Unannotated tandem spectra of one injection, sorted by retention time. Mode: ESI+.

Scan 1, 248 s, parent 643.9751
136.0518	100
254.8312	50
318.7997	67
395.0591	65
397.8623	77
408.9104	63
414.2326	81
432.8528	71
478.8829	52
504.7780	58
516.7316	58
518.7089	71
518.8259	54
518.9940	71
544.7880	50
586.7343	65
637.7507	52
641.3170	60

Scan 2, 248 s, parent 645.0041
226.9304	75
344.9551	100
368.8065	92
433.1905	67
434.8899	47
484.7634	56
499.6944	58
521.8729	72
525.8262	64
526.9090	61
529.1069	56
569.0051	72
592.0145	81
621.0330	81
641.3293	69
642.3483	47
645.0045	78

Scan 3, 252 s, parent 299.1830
141.0926	2
159.9627	2
216.9051	2
253.1779	12
299.1845	100

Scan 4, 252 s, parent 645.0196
306.9976	20
320.8676	20
322.7507	25
326.8140	26
340.8866	22
354.7632	28
361.2324	24
397.0636	20
516.7529	36
529.9780	51
554.8335	18
583.8463	20
584.0048	24
586.9476	22
619.9018	38
643.3273	28
645.0159	100

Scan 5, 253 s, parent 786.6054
120.0009	10
184.0739	100
185.0739	11
206.8904	11
318.9654	9
425.1622	10
431.0069	10
444.8236	9
449.0556	10
542.7755	10
545.7147	9
598.7949	9
606.9702	11
708.7724	14
751.0148	8
773.0314	8
784.5825	8
786.6070	51

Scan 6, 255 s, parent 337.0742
80.9486	4
115.1102	4
121.0004	6
166.9805	4
256.9268	4
275.1131	6
277.2106	5
279.1862	5
316.8468	6
321.1679	5
335.2180	3
335.2984	6
337.0740	100

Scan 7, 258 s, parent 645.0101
165.9227	29
226.8783	17
230.9058	21
232.8302	24
266.8889	23
316.8974	25
345.9226	17
402.8982	21
456.8599	18
475.7139	14
520.7858	35
522.8265	24
522.8765	26
529.7079	32
554.7587	29
645.0126	100

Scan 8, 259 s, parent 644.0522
158.9630	75
214.9076	40
288.9160	58
320.8766	58
368.8806	88
386.7228	63
400.8403	50
408.7489	45
444.7383	70
450.7839	73
460.9036	55
485.0480	75
503.6872	70
505.0473	75
538.1887	40
557.2214	100
558.8774	65
641.0384	68

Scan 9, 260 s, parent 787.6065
125.0012	7
184.0731	100
185.0805	6
428.1362	3
452.8702	4
453.9991	5
503.3392	3
506.8350	4
521.8000	5
525.2089	5
560.8762	4
596.1951	3
608.7403	4
622.6257	5
726.0427	4
734.0125	4
764.9531	4
787.6066	17

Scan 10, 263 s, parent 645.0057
216.9218	46
296.9133	64
308.8355	30
332.8907	61
366.8453	30
391.7691	52
399.9722	56
412.7660	51
430.8664	48
460.8607	46
476.9861	49
506.8623	77
511.2271	41
560.8288	49
579.9918	52
606.1063	34
625.0867	44
645.0141	100

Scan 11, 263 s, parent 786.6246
184.0737	100
185.0735	10
238.8551	3
284.8491	4
403.9140	3
522.3643	5
524.3878	7
527.3835	6
540.9199	4
561.0234	7
648.6967	3
656.9385	4
722.9457	5

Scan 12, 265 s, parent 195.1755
82.9452	13
98.9858	34
111.0741	10
124.0928	14
135.0455	44
135.0873	16
139.1098	64
152.9528	12
152.9777	7
154.9290	7
159.0174	11
167.0754	21
173.1389	15
177.0163	10
189.0027	11
195.1719	100

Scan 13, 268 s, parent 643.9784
251.1255	61
258.8257	48
321.2330	100
338.8288	46
350.8697	38
394.1133	45
404.8491	59
420.8218	32
427.8373	91
446.8314	32
489.1304	57
538.0648	29
579.0027	71
581.9652	70
587.1873	48
638.7424	54

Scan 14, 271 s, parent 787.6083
86.0952	4
96.8673	4
125.0003	4
184.0314	5
184.0721	100
185.0734	8
278.8906	4
377.2561	3
443.7359	4
486.6521	4
599.3104	4
626.7341	3
649.1657	3
716.9264	4
726.9600	4
744.0651	4
776.7964	3
787.6002	11

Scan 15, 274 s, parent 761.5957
184.0736	100
264.8393	12
280.9706	9
337.2620	8
347.8193	7
356.7623	6
446.7101	6
521.7358	13
564.7591	10
570.7140	6
575.9988	7
578.5321	7
600.7579	6
612.0432	7
626.7435	9
657.7702	6
673.3072	8
699.0480	8

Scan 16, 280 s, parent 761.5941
86.1024	11
125.0009	5
158.9668	5
184.0719	100
186.0739	6
346.8743	4
429.9003	4
447.8961	5
534.7898	5
557.2454	8
582.9551	4
645.2813	4
668.1230	4
671.4457	4
690.8341	5
724.9945	4
758.6274	9
761.5889	22

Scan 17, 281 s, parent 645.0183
121.0144	68
315.2047	79
338.8517	66
351.8349	43
409.1228	41
450.9590	34
453.7643	52
482.6925	32
484.7390	54
492.0139	36
492.2461	38
494.2738	100
569.0764	36
574.0028	62
602.4660	30

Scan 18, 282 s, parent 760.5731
136.0462	5
148.9538	6
184.0726	100
185.0775	4
226.9516	4
265.8291	5
351.8163	6
352.9335	5
355.1252	5
362.7453	4
384.7345	5
407.2227	4
517.1179	4
518.1895	5
572.6393	6
594.9914	4
691.5624	4
760.5799	33

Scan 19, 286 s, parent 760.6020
98.9892	10
134.9604	7
184.0742	100
185.0762	14
296.8370	8
314.8134	9
332.9323	7
337.1141	7
344.7607	9
384.7923	8
476.8396	9
600.6958	9
729.5447	12
733.9394	8
757.2818	9
758.5731	8
758.6381	8
760.5923	78

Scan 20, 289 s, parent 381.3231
127.0318	75
284.2480	100
322.9212	75
337.9370	50
339.1608	38
347.2851	63
359.2196	75

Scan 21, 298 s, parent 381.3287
79.0222	9
95.0862	7
127.0291	10
247.1223	9
253.8593	7
314.9220	6
321.9893	8
322.2478	8
341.0382	9
343.2273	8
363.3145	5
365.3286	9
379.3207	6
381.3286	100

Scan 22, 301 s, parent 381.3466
185.0191	83
191.0338	89
205.0143	94
227.8970	97
239.2187	100
309.8847	83
344.7999	94
363.3210	92
379.3116	72

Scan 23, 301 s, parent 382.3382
162.9022	35
181.9921	48
230.9901	52
318.1693	67
341.2185	100
360.3320	71

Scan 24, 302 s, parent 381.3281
113.1342	8
120.0023	4
127.0343	6
128.0354	5
145.0383	6
164.0787	5
212.8927	6
242.9333	7
344.2311	5
363.3192	7
365.2986	5
366.3034	6
379.2847	6
381.3264	100

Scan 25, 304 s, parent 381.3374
112.0386	34
170.0832	36
196.8594	44
208.8167	52
219.1667	43
229.0671	31
242.0124	71
242.9271	100
358.0041	43
365.2877	82
366.3563	61
379.1840	46
379.2555	43
379.3319	79

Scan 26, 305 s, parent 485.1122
121.0635	8
295.2574	5
299.8877	6
311.2970	6
314.8593	9
370.7095	6
392.9843	6
428.9285	9
479.3507	6
483.2045	9
485.1167	100

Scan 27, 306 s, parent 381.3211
198.8626	35
211.8885	63
212.9121	52
241.9233	52
256.0860	60
266.9633	34
326.9887	100
365.2081	52
366.3011	26
379.2810	42

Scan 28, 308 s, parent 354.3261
89.0431	8
99.0621	15
99.1219	9
101.0404	8
103.0553	17
117.0724	8
121.0679	8
129.0731	10
132.0888	9
147.0726	7
167.1779	9
230.8639	8
295.2753	13
301.2586	8
313.2938	27
314.2918	9
331.3040	100
332.2894	16

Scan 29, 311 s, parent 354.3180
99.1210	16
101.0405	11
117.0732	21
123.1161	12
125.1276	10
128.0963	10
131.0890	10
198.1911	15
296.2843	10
313.2953	16
314.2662	10
315.2928	11
331.2476	10
331.3010	100
332.3085	42
338.3291	15
349.3154	18
354.3147	45

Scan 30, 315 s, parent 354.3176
75.0260	9
77.0044	5
95.0168	11
97.0979	6
99.0612	5
111.0623	10
114.1339	5
117.0769	6
125.1015	6
131.0853	7
147.0853	9
251.2741	7
295.2767	8
313.2928	34
331.3042	100
332.3002	19
333.3009	18
354.3229	24

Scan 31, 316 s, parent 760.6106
125.0017	3
184.0725	100
185.0760	6
758.5805	4

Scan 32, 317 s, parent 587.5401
226.9481	8
265.2521	4
278.0179	4
297.1980	6
326.9546	5
331.2311	4
334.1711	4
335.1634	6
416.2122	4
416.6921	5
437.1880	4
438.0247	3
444.2623	8
506.3861	4
555.0879	5
556.1929	4
585.8578	4
587.5477	100

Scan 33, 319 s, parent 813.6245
184.0722	100
185.0740	3
186.0710	3
187.9896	4
287.0934	3
290.2575	3
593.6543	3
603.5522	3
604.5287	3
615.9875	3
626.5013	3
628.5237	4
747.3156	3
750.5209	6
809.5734	11
810.5786	7
810.6139	8
811.6022	10

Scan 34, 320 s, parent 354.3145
77.0078	7
85.0485	5
87.0292	6
99.0622	6
113.0774	15
121.0690	6
129.0701	5
135.0858	12
147.0748	5
245.1899	7
268.2481	5
292.2261	5
310.1129	6
313.2959	17
316.2773	5
331.3026	100
332.3040	36
349.3127	8

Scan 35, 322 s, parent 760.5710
184.0731	100
185.0732	6
195.0705	2
757.6174	2
760.5798	43

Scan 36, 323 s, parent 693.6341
128.9526	16
236.0020	15
299.9443	12
333.2697	21
376.3311	23
389.1253	19
395.8767	16
450.2769	16
494.7378	17
558.3062	15
572.1946	13
628.9916	13
675.6021	100
676.6022	60
677.5778	13
677.6218	15
678.5854	15
691.5036	15

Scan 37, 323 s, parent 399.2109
80.9466	5
95.0346	5
117.9572	6
138.0749	3
179.1228	5
209.0871	3
216.9218	5
244.8474	3
271.1491	4
287.1226	5
311.2878	5
366.0298	5
367.0022	8
381.3121	3
385.3392	4
390.2469	6
397.1875	3
399.2094	100

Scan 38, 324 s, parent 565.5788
197.9737	9
280.9070	11
281.8661	12
282.2458	9
282.2762	50
299.3059	50
309.3319	13
310.3093	100
311.3159	27
327.3423	37
328.3290	12
328.3645	13
380.0063	11
488.8376	15
492.3246	13
548.5716	9
563.3793	9
563.4833	9

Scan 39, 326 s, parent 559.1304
223.0617	3
224.0628	3
227.0603	2
258.8238	2
283.0441	2
287.0041	2
301.2019	2
331.3069	2
357.0835	2
358.0554	2
358.0846	3
371.0905	2
373.1063	3
375.0846	3
400.7867	2
439.1926	2
463.8791	2
559.1321	100

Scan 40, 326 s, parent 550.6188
101.0718	21
206.1548	19
210.0097	20
223.0659	41
225.0467	20
281.0487	31
285.0096	40
297.0872	69
299.0599	71
345.8866	20
355.0735	100
356.0609	25
371.1000	70
373.0723	25
465.3002	24
519.1491	19
529.3118	20
548.0569	21

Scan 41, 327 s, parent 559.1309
163.0731	1
208.0373	1
223.0663	4
225.0563	3
284.0463	3
285.0114	2
299.0461	2
301.2067	3
355.0683	2
356.0786	4
357.0626	5
358.0633	2
373.0661	3
373.1016	8
374.0999	3
404.7513	2
447.1304	3
559.1329	100

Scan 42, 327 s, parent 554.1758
223.0627	36
266.9968	9
275.0522	9
281.0525	28
285.0132	25
297.0735	9
299.0595	27
300.0784	11
355.0692	100
356.0762	40
357.0728	15
371.1017	40
372.0977	13
373.0965	11
374.0765	16
378.2835	10
550.6346	11
551.6268	19

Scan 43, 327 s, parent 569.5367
184.8796	6
221.1729	5
256.2686	7
282.2963	6
283.2808	8
309.3224	6
310.3088	7
318.2501	6
331.1722	5
523.9121	6
526.0783	7
527.2990	6
551.5251	13
566.3017	7
566.4874	6
566.5676	16
567.5748	12
569.5385	100

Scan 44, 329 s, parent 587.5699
123.0413	47
223.2077	58
244.8470	46
254.8184	44
261.9345	44
309.1238	47
330.7353	56
362.1902	63
384.9346	53
443.0218	51
450.8913	42
488.8440	49
505.3482	56
506.3586	100
522.9702	44
558.0256	51
564.4080	49
584.8803	81

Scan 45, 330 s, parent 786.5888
124.9999	2
184.0726	100
185.0773	9

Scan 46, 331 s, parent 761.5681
125.0021	3
184.0732	100
185.0738	5
759.5828	3

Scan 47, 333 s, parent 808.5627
146.9816	10
184.0727	100
184.1250	3
185.0739	6
365.2651	2
411.2064	3
463.3349	2
475.1961	3
507.3712	2
565.6376	2
603.5318	10
625.5221	9
626.5273	5
640.7651	2
697.5707	2
749.5129	13
750.5153	7
751.5065	3

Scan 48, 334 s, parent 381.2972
97.0448	8
127.0321	8
294.8048	7
321.1750	7
331.3037	8
357.1878	4
379.1410	4
381.3007	100

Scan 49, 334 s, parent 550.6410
140.0679	69
233.1100	67
233.1520	57
242.8466	100
247.8580	65
291.2175	57
298.3368	73
299.3450	61
335.2085	82
382.2926	51
388.2618	75
429.0825	53
446.2643	51
446.7801	51
481.5444	76
493.9956	69
548.4761	76
549.0557	59

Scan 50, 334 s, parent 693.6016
226.9583	52
244.8401	58
300.8097	51
333.7248	33
362.1828	49
382.2861	42
424.0413	46
439.3159	100
519.2515	40
529.4245	43
567.0756	39
595.2354	33
646.4742	35
659.5793	43
673.9719	33
675.6182	85
676.4893	37
676.6142	66

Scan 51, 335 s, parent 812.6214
125.0006	3
184.0727	100
185.0760	4
625.5197	2
626.5125	2
749.4955	4
750.5174	2
751.5222	2
808.5814	21
809.5817	15
810.6013	9
812.6232	61

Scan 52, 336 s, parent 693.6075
149.0703	6
196.8651	6
201.0207	5
254.1264	7
311.2883	8
335.8456	6
431.8498	7
432.0454	6
439.3145	8
480.7124	6
528.9036	7
537.3099	8
622.3738	6
675.6306	12
676.6223	24
677.5936	17
691.1803	9
693.6166	100

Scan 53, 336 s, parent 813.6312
184.0719	100
185.0742	5
627.5228	2
750.5167	2
809.5934	9
810.6052	9
811.5995	6

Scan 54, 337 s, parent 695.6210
80.9487	8
170.9973	8
244.1539	12
282.0972	9
333.8038	8
479.3111	8
491.3089	10
526.9185	11
546.6406	8
574.1754	10
592.1764	11
675.6230	15
676.6356	8
677.5773	8
693.4268	8
693.5120	11
693.6139	100
695.6160	28

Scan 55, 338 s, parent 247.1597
124.0863	100
125.0920	18
164.0868	5
165.1120	13
189.1145	13
190.0005	8
207.1461	5
212.1550	9
218.8806	8

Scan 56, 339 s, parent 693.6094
226.9530	6
309.1684	6
336.7956	4
342.7908	4
361.3305	4
368.7602	5
460.6838	5
503.8029	4
587.6496	4
599.5245	4
618.8113	4
622.0224	4
640.3191	5
675.6001	9
678.6234	4
690.3988	4
691.4886	4
693.6161	100

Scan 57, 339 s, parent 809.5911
146.9795	5
184.0728	100
603.5250	4
625.5242	8
626.5131	3
749.5249	11
750.4981	4
809.5955	21

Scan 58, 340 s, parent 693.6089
111.0760	48
221.0352	48
252.9866	54
278.7322	41
291.1546	42
308.1971	41
401.1823	39
439.3170	69
466.2335	46
524.8986	51
545.9321	48
626.1490	38
675.6069	54
676.5875	46
676.6227	38
677.5908	100
678.3682	49
679.5806	52

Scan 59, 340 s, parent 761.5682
124.9985	3
184.0732	100
185.0779	6
758.5609	3

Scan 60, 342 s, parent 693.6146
169.0950	6
190.9954	5
300.7383	5
310.8578	6
314.9086	7
321.1213	6
342.0524	6
418.2684	7
438.7895	6
440.3166	8
524.9224	10
549.2240	6
553.1917	6
640.0148	5
675.6099	12
676.5990	9
691.4370	5
693.6179	100

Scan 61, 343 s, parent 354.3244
85.1000	9
95.0181	8
101.0401	16
113.0785	22
129.0736	9
132.0928	9
143.0848	8
145.1048	9
230.8689	9
237.1943	9
253.2335	10
303.2550	8
313.2966	31
314.2982	11
330.8820	8
331.3001	100
332.3022	28
352.3495	9

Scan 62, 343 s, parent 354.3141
75.0270	7
89.0400	10
101.0425	8
111.1238	7
113.0774	16
117.0734	24
121.0688	11
129.0693	9
131.0869	16
149.1024	10
185.8659	6
251.2691	9
263.2424	6
313.2909	39
314.2835	7
331.2995	100
332.3046	28
349.3032	9

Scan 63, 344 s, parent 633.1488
80.9455	3
225.0599	3
299.0801	5
338.9482	2
356.0628	2
357.0702	5
359.0713	4
372.1071	3
373.0987	7
374.0990	4
374.9110	3
431.0981	3
479.1390	3
484.0385	3
625.3513	3
628.7131	3
630.3517	4
633.1523	100

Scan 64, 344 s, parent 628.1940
207.0298	22
223.0638	68
225.0487	20
266.9992	35
282.0526	27
285.0070	20
297.0850	20
299.0625	31
301.0576	17
355.0726	85
356.0653	33
357.0663	18
359.0278	13
371.1013	100
372.0927	26
373.0973	24
445.1173	21
447.1193	17

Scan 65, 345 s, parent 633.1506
223.0625	3
224.0642	1
225.0423	1
225.0552	1
299.0746	1
355.0689	3
356.0687	3
357.0626	5
358.0680	1
371.1000	4
372.1032	2
373.0968	7
374.0986	2
375.0859	1
431.0857	2
447.1173	1
448.1272	2
633.1508	100

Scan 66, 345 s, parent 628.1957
207.0292	9
223.0635	64
225.0436	17
267.0008	15
281.0484	15
285.0116	14
297.0835	17
299.0623	26
300.0585	9
355.0685	100
356.0717	38
357.0671	13
359.0298	12
371.1002	99
372.1049	44
373.0971	23
445.1215	21
446.1180	11

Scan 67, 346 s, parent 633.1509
223.0637	4
225.0529	2
265.0213	2
268.9980	1
299.0870	1
355.0680	2
356.0718	1
357.0668	5
357.2625	1
358.0697	2
361.0272	1
371.1009	4
372.1031	1
373.0985	6
374.0966	4
431.0911	1
448.1140	2
633.1506	100

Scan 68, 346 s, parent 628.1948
223.0615	88
224.0602	9
225.0441	12
267.9984	11
281.0502	13
297.0810	18
299.0610	11
342.0136	12
355.0691	51
356.0672	49
357.0643	9
359.0287	20
371.0999	100
372.0974	22
429.0944	15
430.0908	11
431.0975	10
446.1306	12

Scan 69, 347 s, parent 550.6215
80.9491	3
215.0155	3
298.3487	6
300.3541	3
327.1004	3
343.9089	3
405.7603	3
414.3013	3
435.2351	3
435.9764	4
477.3648	3
495.3212	3
515.3208	4
524.1676	4
547.4515	4
548.0516	3
548.1705	3
550.6282	100

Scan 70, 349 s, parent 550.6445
80.9484	54
149.0254	87
150.0612	50
175.1468	73
196.9901	83
204.0691	100
242.8468	50
286.1031	50
303.1402	62
311.2924	50
317.0060	52
325.1227	65
345.2344	65
386.8756	54
534.2037	58
534.3114	63
547.2292	60
547.4508	73

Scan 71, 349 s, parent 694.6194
182.9734	6
249.1062	8
312.3006	8
329.8217	7
362.1854	7
409.1597	8
424.3296	7
439.3280	7
552.1053	8
629.2223	7
631.0009	8
666.0590	8
675.6062	32
676.6157	10
677.5624	12
678.5842	9
692.6891	7
694.6225	100

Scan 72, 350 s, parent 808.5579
146.9804	3
184.0354	3
184.0723	100
185.0751	8
369.1594	2
603.5345	3
625.5145	10
626.5343	2
749.5092	6
750.5040	3

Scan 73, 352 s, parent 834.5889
97.1189	6
184.0735	38
263.0555	6
474.6906	9
498.2683	7
619.7253	12
629.4908	6
629.5342	15
630.5652	9
651.5289	23
669.3824	6
677.5494	8
682.0112	7
711.3505	7
775.5136	20
776.5150	19
832.5844	15
834.5991	100

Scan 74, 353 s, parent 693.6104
156.9914	4
162.9086	7
167.1424	5
191.9004	5
297.8097	4
348.8229	5
358.7640	4
386.2777	5
391.8301	4
400.7083	9
424.8492	4
439.3154	7
519.2857	5
523.6807	4
574.1196	4
675.6099	7
690.5026	4
693.6144	100

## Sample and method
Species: Homo sapiens
Instrument: maXis
Title: DrugMetabolism
Keywords: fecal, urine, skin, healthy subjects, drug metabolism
